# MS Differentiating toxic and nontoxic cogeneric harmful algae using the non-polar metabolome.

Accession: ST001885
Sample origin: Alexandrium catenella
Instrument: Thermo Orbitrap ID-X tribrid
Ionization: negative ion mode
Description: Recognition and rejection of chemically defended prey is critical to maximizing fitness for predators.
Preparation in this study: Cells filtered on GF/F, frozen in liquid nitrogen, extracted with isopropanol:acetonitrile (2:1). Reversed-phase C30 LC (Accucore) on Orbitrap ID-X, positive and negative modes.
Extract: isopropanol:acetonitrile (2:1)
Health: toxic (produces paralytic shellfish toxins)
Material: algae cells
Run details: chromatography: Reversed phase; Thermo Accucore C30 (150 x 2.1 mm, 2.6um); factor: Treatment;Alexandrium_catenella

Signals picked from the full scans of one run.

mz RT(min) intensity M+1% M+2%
482.860 0.74 1.4e5 - -
512.886 0.74 1.4e5 - -
791.490 0.74 1.4e5 52 -
380.905 0.74 1.3e5 - -
225.906 0.74 1.3e5 - -
531.256 0.74 1.2e5 - -
209.013 0.74 1.2e5 - -
274.961 0.74 1.1e5 - -
771.432 0.74 1.1e5 - -
222.969 0.74 1.1e5 - -
372.055 0.74 1.1e5 - -
201.951 0.74 1.1e5 - -
196.025 0.74 1.0e5 - -
204.792 0.74 9.4e4 - -
230.997 0.74 8.8e4 - -
290.957 0.74 8.8e4 - -
356.852 0.74 8.5e4 - -
244.047 0.74 8.4e4 - -
209.949 0.75 4.7e5 14 21
330.917 0.75 4.5e5 - -
265.929 0.75 4.3e5 - -
488.310 0.75 3.8e5 - -
166.026 0.75 3.7e5 - -
164.986 0.75 3.2e5 - -
398.905 0.75 2.6e5 35 57
206.908 0.75 2.6e5 - -
446.896 0.75 2.4e5 28 -
312.857 0.75 2.3e5 - -
268.802 0.75 2.0e5 - -
266.865 0.75 2.0e5 - -
1187.506 0.75 1.9e5 71 -
150.947 0.75 1.8e5 - -
369.879 0.75 1.7e5 - -
352.912 0.75 1.6e5 - -
380.844 0.75 1.6e5 - -
266.804 0.75 1.6e5 - -
322.825 0.75 1.5e5 - -
324.823 0.75 1.5e5 - -
236.838 0.75 1.4e5 - -
434.869 0.75 1.4e5 34 73
212.057 0.75 1.4e5 - -
159.905 0.75 1.3e5 - -
237.044 0.75 1.2e5 - -
504.855 0.75 1.2e5 - -
334.851 0.75 1.2e5 - -
270.799 0.75 1.2e5 - -
296.036 0.75 1.1e5 - -
516.084 0.75 1.1e5 - -
312.067 0.75 1.1e5 - -
226.036 0.75 1.0e5 - -
170.944 0.75 9.8e4 - -
240.052 0.75 9.4e4 - -
162.842 0.75 8.8e4 - -
382.842 0.75 8.6e4 - -
186.925 0.75 8.5e4 - -
266.925 0.76 4.3e5 - -
158.847 0.76 3.4e5 - -
320.889 0.76 2.9e5 29 93
284.925 0.76 2.9e5 - -
243.099 0.76 2.8e5 - -
167.002 0.76 2.8e5 - -
234.841 0.76 2.6e5 - -
269.892 0.76 2.5e5 - -
274.896 0.76 2.4e5 24 74
268.096 0.76 2.0e5 - -
265.039 0.76 2.0e5 - -
264.052 0.76 1.8e5 - -
448.832 0.76 1.7e5 - -
286.922 0.76 1.7e5 - -
156.912 0.76 1.6e5 - -
370.876 0.76 1.6e5 - -
332.854 0.76 1.4e5 - -
378.847 0.76 1.3e5 - -
456.864 0.76 1.3e5 - -
445.899 0.76 1.3e5 - -
466.893 0.76 1.2e5 - -
163.002 0.76 1.2e5 - -
180.033 0.76 1.2e5 - -
152.944 0.76 1.1e5 - -
324.883 0.76 1.1e5 - -
446.835 0.76 1.1e5 - -
248.961 0.76 1.1e5 - -
283.915 0.76 1.1e5 - -
458.861 0.76 1.1e5 - -
344.880 0.76 1.1e5 - -
522.915 0.76 1.1e5 - -
326.820 0.76 1.1e5 - -
158.909 0.76 1.1e5 - -
175.969 0.76 1.1e5 - -
167.937 0.76 1.1e5 - -
161.995 0.76 9.9e4 - -
314.794 0.76 9.8e4 - -
478.100 0.76 8.5e4 - -
165.940 0.77 3.6e5 - -
408.934 0.77 3.2e5 22 -
232.844 0.77 2.2e5 - -
271.889 0.77 2.0e5 - -
166.833 0.77 1.9e5 - -
362.941 0.77 1.6e5 - -
173.435 0.77 1.6e5 - -
